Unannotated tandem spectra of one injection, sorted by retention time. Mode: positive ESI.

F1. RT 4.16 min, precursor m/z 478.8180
strong (>30%): 89.057 133.085 177.110 191.128 242.163
medium (5-30%): 117.090 147.102 221.134 235.155 279.178

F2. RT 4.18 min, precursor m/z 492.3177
strong (>30%): 89.058 103.074 133.084 147.101 177.110 191.127 235.152
medium (5-30%): 131.083 153.100 242.161

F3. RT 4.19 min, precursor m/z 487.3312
strong (>30%): 89.058 133.084 177.110
medium (5-30%): 102.063 145.049 147.099 180.106 191.124 235.148 259.176

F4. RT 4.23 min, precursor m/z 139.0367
strong (>30%): 139.037
medium (5-30%): 95.046 121.028
weak (<5%): 96.051 105.041

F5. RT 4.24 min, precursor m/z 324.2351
strong (>30%): 145.048 163.060
medium (5-30%): 85.026 97.030 109.025 115.038 127.037 141.089 180.085 322.176

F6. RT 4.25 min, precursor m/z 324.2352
strong (>30%): 85.027 127.038 145.049 163.058
medium (5-30%): 97.029 180.085 204.087 271.190 307.212 309.208

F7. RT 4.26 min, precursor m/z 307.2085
strong (>30%): 85.027 97.027 127.038 145.046
medium (5-30%): 146.051 158.975 163.056 201.166 208.828 241.116

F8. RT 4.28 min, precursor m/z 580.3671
strong (>30%): 89.058 133.082 177.110 577.863
medium (5-30%): 147.100 175.111 191.127 221.137 235.150 578.359

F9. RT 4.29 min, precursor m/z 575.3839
strong (>30%): 89.056 177.111 191.125 221.136 224.125 243.154 283.166 299.159 309.708 575.376

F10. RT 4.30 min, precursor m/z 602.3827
strong (>30%): 89.056 133.083 177.110 191.127 221.133 599.867
medium (5-30%): 103.073 147.097 235.152 600.382

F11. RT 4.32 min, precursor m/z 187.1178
strong (>30%): 187.121
medium (5-30%): 102.050 130.119 133.095 142.083 145.108 158.114 163.113
weak (<5%): 114.955 145.167

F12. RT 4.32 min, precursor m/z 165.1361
strong (>30%): 96.080 111.114 138.124 165.138
medium (5-30%): 83.082 84.957 112.116
weak (<5%): 82.064 139.144 157.137

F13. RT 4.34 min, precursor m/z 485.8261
strong (>30%): 89.059 101.058 133.084 177.110 235.151
medium (5-30%): 147.098 187.112 191.125 209.128 249.167

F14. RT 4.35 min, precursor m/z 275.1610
strong (>30%): 275.159
medium (5-30%): 114.135 161.091 178.131 201.132 211.158 214.056 228.182 229.154 239.166

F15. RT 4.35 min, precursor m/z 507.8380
strong (>30%): 89.054 101.056 103.074 133.084 147.100 177.109 231.136 474.287 505.257 506.267

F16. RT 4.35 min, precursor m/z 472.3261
strong (>30%): 89.057 133.085 147.102 235.153
medium (5-30%): 87.080 178.116 191.126 228.141 242.162 279.177

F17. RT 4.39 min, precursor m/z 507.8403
strong (>30%): 89.058 102.069 133.083 177.111 505.263 505.333 506.259
medium (5-30%): 131.090 219.140 506.327

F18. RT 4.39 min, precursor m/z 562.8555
strong (>30%): 89.058 133.084 147.099 177.111 191.127
medium (5-30%): 193.052 554.341 560.383 560.890 561.331

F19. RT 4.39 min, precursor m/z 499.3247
strong (>30%): 89.058 101.058 129.091 133.085 145.047 163.057 177.111 184.116 235.152 483.356

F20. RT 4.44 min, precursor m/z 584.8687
strong (>30%): 133.085 177.110 235.149 582.399
medium (5-30%): 87.042 89.057 191.126 268.157 282.168 297.196

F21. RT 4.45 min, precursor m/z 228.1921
strong (>30%): 95.117 109.098 116.964 123.115 166.102 175.146 186.952 193.158 210.162 212.125

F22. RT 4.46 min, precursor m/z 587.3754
strong (>30%): 89.060 129.089 133.084 147.101 161.113 177.108 235.157 249.174 265.153 279.173

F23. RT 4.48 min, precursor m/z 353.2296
strong (>30%): 207.140 243.213 271.206 287.200 288.198 289.219 307.222 317.212 335.215 353.225

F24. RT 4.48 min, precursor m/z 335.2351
strong (>30%): 211.141 253.193 271.208 273.226 288.210 289.208 299.195 315.189 317.204 333.208

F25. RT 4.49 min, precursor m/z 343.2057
strong (>30%): 343.202
medium (5-30%): 124.995 185.109 193.155 226.211 240.240 243.095 270.193 285.184 327.115

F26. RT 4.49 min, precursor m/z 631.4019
strong (>30%): 89.059 133.086 193.046 317.207 628.902
medium (5-30%): 102.060 154.062 252.158 286.190 287.269

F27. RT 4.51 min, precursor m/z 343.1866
strong (>30%): 226.215
medium (5-30%): 270.249 326.230
weak (<5%): 127.103 135.038 163.072 169.099 228.060 233.188 309.204

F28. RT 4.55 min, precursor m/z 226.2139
strong (>30%): 226.214
medium (5-30%): 156.139 185.982 207.135 209.026

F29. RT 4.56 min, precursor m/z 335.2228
strong (>30%): 145.048 213.134 243.215 289.211 299.183 333.199
medium (5-30%): 147.085 271.182 318.191 333.166

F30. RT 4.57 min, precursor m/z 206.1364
strong (>30%): 102.051 206.135
medium (5-30%): 103.875
weak (<5%): 98.100 146.067

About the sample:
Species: Homo sapiens
Mass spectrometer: maXis
Preparation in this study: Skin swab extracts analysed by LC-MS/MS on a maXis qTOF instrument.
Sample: material: skin swab extract
Data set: skin swabs
Keywords: skin swabs, lesions
